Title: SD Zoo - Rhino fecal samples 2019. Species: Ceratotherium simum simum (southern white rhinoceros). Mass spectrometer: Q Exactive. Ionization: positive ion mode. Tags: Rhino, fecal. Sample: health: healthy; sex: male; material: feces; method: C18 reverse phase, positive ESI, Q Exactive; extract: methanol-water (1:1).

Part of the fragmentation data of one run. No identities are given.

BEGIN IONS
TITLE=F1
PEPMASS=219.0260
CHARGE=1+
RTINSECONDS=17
147.0136 999
129.0030 591
159.0137 339
143.0189 236
177.0241 230
200.1278 163
161.0291 160
119.0189 132
155.0185 108
173.0293 88
98.9752 81
131.0184 79
148.0148 68
101.0081 67
84.0808 61
116.9857 43
73.0284 41
201.1301 35
130.0039 34
160.0145 32
98.0958 30
72.0808 28
END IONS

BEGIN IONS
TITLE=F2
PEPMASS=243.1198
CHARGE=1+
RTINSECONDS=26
243.1182 999
140.0707 85
226.0688 80
128.0701 69
97.0398 58
196.0976 56
86.0965 55
238.0384 52
72.0810 51
210.0799 50
84.0812 48
86.0125 44
END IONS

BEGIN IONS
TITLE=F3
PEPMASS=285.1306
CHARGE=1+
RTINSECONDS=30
285.1306 999
50.0618 46
END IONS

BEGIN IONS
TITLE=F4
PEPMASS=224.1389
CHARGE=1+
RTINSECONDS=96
224.1406 999
84.0557 127
93.0695 99
126.4295 67
211.4473 62
69.6093 62
219.5466 60
150.4911 59
73.6449 50
54.1341 49
54.1661 47
END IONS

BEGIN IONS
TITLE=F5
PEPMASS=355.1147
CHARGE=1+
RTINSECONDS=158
355.1153 999
194.0798 83
END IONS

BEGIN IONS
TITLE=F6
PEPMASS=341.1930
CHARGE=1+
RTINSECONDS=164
341.1922 999
168.9400 56
209.1357 50
115.9182 48
END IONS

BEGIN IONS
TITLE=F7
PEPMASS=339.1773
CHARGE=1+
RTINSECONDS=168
339.1766 999
321.1646 79
244.1688 71
253.8193 64
110.1339 63
75.9232 60
57.8968 54
END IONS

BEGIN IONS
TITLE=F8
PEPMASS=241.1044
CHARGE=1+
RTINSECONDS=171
241.1043 999
68.0933 56
52.0749 45
56.0215 44
END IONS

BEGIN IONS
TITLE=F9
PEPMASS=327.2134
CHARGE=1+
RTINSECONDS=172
327.2135 999
121.0283 159
281.0810 104
267.0645 95
60.9869 55
END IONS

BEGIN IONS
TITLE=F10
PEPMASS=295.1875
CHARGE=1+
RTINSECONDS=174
295.1875 999
277.1389 51
252.1963 47
237.1077 45
97.0647 41
END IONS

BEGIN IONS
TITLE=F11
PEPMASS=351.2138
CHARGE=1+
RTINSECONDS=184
351.2145 999
333.1684 100
107.0857 72
53.9999 48
END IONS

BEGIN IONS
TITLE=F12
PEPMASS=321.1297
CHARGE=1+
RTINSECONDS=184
321.1300 999
149.0181 364
235.0538 149
239.1061 144
257.1483 74
303.1295 73
112.9631 58
50.9369 45
END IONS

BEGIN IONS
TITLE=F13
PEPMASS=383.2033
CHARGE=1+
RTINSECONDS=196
383.1994 999
340.1169 100
58.0654 93
289.2488 66
159.0684 57
372.1430 56
134.9822 49
50.9113 43
END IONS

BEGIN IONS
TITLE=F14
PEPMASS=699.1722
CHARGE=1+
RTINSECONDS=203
369.0639 999
387.0746 986
343.0852 447
325.0742 424
388.0791 136
249.0428 115
370.0648 76
361.1736 64
326.0768 44
343.0464 40
299.0952 38
317.1064 32
684.6548 31
267.0543 29
287.2764 28
526.4196 26
54.0666 26
178.2245 26
252.8066 26
103.9969 24
END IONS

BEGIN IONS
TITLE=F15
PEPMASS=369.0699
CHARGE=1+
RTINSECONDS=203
325.0741 999
343.0844 941
249.0428 416
209.0777 100
326.0783 97
231.0337 97
344.0887 90
317.1071 89
267.0547 81
351.2164 77
299.0938 77
307.0634 67
343.1229 62
56.9652 51
197.0478 51
237.0418 47
351.0537 43
81.0701 40
END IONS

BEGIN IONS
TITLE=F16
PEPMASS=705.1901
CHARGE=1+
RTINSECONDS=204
375.0809 999
331.0925 210
376.0854 166
698.3627 65
355.0784 60
305.7242 57
221.0942 51
465.7995 51
471.0794 50
105.0100 48
187.9109 46
END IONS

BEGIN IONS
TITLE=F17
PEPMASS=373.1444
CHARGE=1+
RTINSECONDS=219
133.0646 999
279.1006 243
237.0903 208
373.1408 190
251.1066 175
147.0436 144
189.0539 101
355.1295 86
253.0866 84
107.0489 84
348.0432 81
342.9783 70
225.0928 69
290.9685 69
358.3040 66
173.8319 66
304.2071 63
55.0547 56
END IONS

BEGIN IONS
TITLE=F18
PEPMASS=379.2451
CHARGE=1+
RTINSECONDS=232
379.2466 999
153.0099 69
165.0526 67
105.8452 59
53.9085 46
END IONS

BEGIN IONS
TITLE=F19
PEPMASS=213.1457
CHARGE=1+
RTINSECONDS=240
213.1451 999
84.9596 128
194.7303 68
84.8002 63
53.6041 60
132.1058 58
58.7668 57
50.3168 57
114.3281 56
62.3535 50
END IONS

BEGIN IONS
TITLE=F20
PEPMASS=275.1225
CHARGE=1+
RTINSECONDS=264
275.1227 999
265.1393 111
150.0910 107
105.0699 62
69.0703 53
64.8999 47
END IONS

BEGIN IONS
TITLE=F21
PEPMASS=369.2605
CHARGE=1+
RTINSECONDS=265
369.2599 999
209.0786 107
101.0170 83
273.2638 68
137.0571 61
66.9529 49
53.9764 45
END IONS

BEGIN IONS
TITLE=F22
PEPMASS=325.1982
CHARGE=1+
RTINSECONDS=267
325.1967 999
121.1009 156
69.0700 137
123.1165 134
81.0698 124
109.1010 122
95.0852 121
149.1326 103
107.0855 98
119.0852 91
123.0417 81
295.3144 72
END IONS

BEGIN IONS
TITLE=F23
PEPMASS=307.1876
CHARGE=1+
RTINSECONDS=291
307.1874 999
81.0700 168
95.0853 152
109.1009 140
125.0962 87
246.1435 75
107.0846 74
62.9575 66
57.9289 65
287.7188 64
135.9934 59
58.0181 49
END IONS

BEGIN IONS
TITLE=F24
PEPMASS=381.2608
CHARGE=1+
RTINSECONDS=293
381.2614 999
193.0844 84
289.3253 67
226.8543 67
95.0853 66
172.0529 65
91.1238 59
54.9860 53
END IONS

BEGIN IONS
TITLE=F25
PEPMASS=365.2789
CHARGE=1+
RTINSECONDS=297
126.0523 999
307.2701 797
262.2140 448
240.2314 410
131.9731 173
99.1132 170
80.0691 134
END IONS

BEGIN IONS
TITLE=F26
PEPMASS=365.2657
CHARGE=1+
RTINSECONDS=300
365.2661 999
128.0950 56
END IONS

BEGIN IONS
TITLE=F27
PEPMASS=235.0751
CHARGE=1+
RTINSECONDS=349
235.0749 999
201.0952 87
189.0434 48
111.0616 31
END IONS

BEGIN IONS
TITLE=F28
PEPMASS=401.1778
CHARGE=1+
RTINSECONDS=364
115.0365 999
123.0418 259
169.1042 154
237.2272 138
285.8883 134
340.1065 130
END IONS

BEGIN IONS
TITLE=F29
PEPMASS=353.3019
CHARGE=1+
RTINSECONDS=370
353.3027 999
123.0415 95
201.7649 62
87.9216 55
95.0601 53
END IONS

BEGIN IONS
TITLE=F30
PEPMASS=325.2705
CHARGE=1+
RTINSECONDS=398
325.2706 999
123.0412 165
237.1095 136
267.1188 120
137.0575 109
221.1164 80
133.8380 75
181.0810 62
53.9064 61
55.0545 57
END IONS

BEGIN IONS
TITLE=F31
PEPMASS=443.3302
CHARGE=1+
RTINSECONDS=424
443.3340 999
123.0414 103
281.9604 35
85.0280 35
127.0282 34
135.1171 33
223.0941 30
69.0705 28
109.1008 28
164.0259 27
96.1104 27
85.8675 26
END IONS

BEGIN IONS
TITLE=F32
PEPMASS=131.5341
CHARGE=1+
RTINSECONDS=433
88.0041 999
97.0095 675
87.0039 446
115.9638 202
113.9635 201
98.0070 188
89.0019 183
122.0188 114
62.9293 110
72.9373 95
99.0032 93
100.0243 86
121.9658 83
117.9594 82
56.9651 55
96.0093 53
77.9986 53
97.0648 48
91.0538 44
90.9031 44
90.9472 43
69.0343 41
END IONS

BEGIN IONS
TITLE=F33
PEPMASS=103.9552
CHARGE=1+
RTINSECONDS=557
62.9294 999
58.0655 58
78.0015 46
END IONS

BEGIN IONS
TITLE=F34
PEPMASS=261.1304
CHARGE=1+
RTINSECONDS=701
261.1309 999
210.9878 80
114.8739 57
END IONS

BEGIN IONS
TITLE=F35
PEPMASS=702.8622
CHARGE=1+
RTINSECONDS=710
226.9512 999
158.9640 552
90.9765 504
362.9250 136
294.9377 36
338.3026 22
303.1674 21
227.9557 21
649.8665 20
534.9537 20
214.9576 19
347.2724 16
END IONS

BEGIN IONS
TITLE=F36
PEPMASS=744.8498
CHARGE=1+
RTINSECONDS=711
200.9516 999
64.9777 403
336.9271 224
90.9764 48
404.9123 47
589.4599 45
158.9640 42
520.7939 41
312.2682 40
74.0294 31
54.9180 30
END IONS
